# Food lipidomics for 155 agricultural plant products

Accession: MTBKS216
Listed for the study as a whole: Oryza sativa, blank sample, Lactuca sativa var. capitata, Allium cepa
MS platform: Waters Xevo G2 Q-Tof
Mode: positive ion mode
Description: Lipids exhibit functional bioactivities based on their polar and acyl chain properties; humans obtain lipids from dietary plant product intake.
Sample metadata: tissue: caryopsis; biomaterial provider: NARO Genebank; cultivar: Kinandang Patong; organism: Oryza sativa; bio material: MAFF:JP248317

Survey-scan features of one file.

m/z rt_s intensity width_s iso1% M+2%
271.1525 183 6.6e2 2 - -
111.0812 183 6.4e2 9 - -
183.1019 183 2.0e3 14 - -
502.4125 183 1.2e3 7 - -
139.0759 183 8.6e2 8 - -
385.3532 183 7.5e2 3 - -
253.1798 183 7.2e2 5 - -
832.5597 183 6.5e2 3 - -
227.1993 183 5.9e2 2 - -
246.1674 183 1.1e3 6 - -
257.1409 183 9.8e2 2 - -
338.3390 183 6.8e2 3 - -
816.5781 183 6.3e2 2 - -
171.1492 184 1.2e3 29 - -
419.3139 184 8.6e2 4 - -
197.1138 184 8.3e2 2 - -
571.3791 184 7.0e2 3 - -
121.1010 184 6.3e2 3 - -
229.1113 184 6.0e2 2 - -
401.3407 184 1.7e3 3 - -
171.1024 184 1.1e3 7 - -
115.0773 184 9.2e2 10 - -
245.1404 184 8.2e2 14 - -
255.1565 184 7.7e2 2 - -
127.1154 184 7.3e2 2 - -
318.1935 184 6.0e2 10 - -
188.9576 184 1.9e3 15 - -
300.2884 184 1.3e3 3 - -
185.1174 184 1.1e3 12 - -
197.1555 184 9.2e2 3 - -
338.3497 184 6.9e2 3 - -
211.0972 184 6.6e2 3 - -
269.1767 184 6.5e2 5 - -
127.0763 184 6.4e2 4 - -
185.0863 185 1.2e3 2 - -
493.3594 185 1.1e3 2 - -
260.1481 185 1.1e3 4 - -
199.0961 185 1.1e3 2 - -
134.1194 185 8.1e2 3 - -
213.1461 185 6.9e2 3 - -
271.1552 185 6.7e2 3 - -
187.0969 185 6.5e2 6 - -
423.3513 185 6.4e2 2 - -
299.2600 185 6.2e2 8 - -
384.3479 185 9.0e2 6 - -
583.3905 185 7.7e2 4 - -
201.1140 186 1.2e3 5 - -
766.5265 186 1.0e3 3 - -
528.4206 186 8.2e2 4 - -
295.2009 186 8.1e2 2 - -
253.1845 186 7.1e2 2 - -
661.5402 186 7.0e2 3 - -
310.3097 186 1.9e3 3 - -
660.5449 186 1.6e3 3 - -
213.1151 186 9.6e2 7 - -
153.0921 186 9.3e2 8 - -
443.3786 186 8.5e2 3 - -
193.1479 186 7.1e2 3 - -
385.3324 186 6.5e2 3 - -
243.1228 186 6.3e2 8 - -
427.3562 187 2.0e3 3 - -
393.2971 187 1.4e3 3 - -
182.1919 187 7.6e2 3 - -
665.4862 187 6.0e2 3 - -
201.1116 188 9.7e2 14 - -
237.1480 188 8.6e2 2 - -
255.1302 188 1.0e3 4 - -
211.1333 189 1.9e3 52 - -
814.5490 189 9.9e2 6 - -
129.1043 189 8.4e2 8 - -
271.1908 189 6.8e2 3 - -
239.1384 189 6.1e2 4 - -
450.3476 189 1.9e3 3 - -
183.1360 189 8.1e2 3 - -
269.1368 189 6.0e2 8 - -
524.3947 190 1.2e3 8 - -
262.1618 190 9.6e2 7 - -
419.3188 190 6.6e2 6 - -
815.5583 191 8.9e2 4 - -
199.1714 191 8.9e2 4 - -
814.5671 191 7.1e2 9 - -
803.5401 192 1.9e3 7 80 -
157.0858 192 1.4e3 14 - -
424.3233 192 1.3e3 5 - -
478.3544 192 1.2e3 10 - -
311.2947 192 1.1e3 4 - -
819.5206 192 6.2e2 6 - -
803.5503 192 1.7e3 6 - -
451.3643 192 9.5e2 7 - -
253.1453 192 7.6e2 14 - -
479.3582 192 7.4e2 5 - -
213.1492 192 7.0e2 8 - -
422.3260 193 2.1e3 6 - -
209.0815 193 1.2e3 8 - -
800.5598 193 1.1e3 5 - -
272.1547 193 9.6e2 3 - -
115.0708 193 8.3e2 7 - -
397.2917 193 6.5e2 8 - -
461.3634 194 1.9e3 4 - -
437.3490 194 1.2e3 7 - -
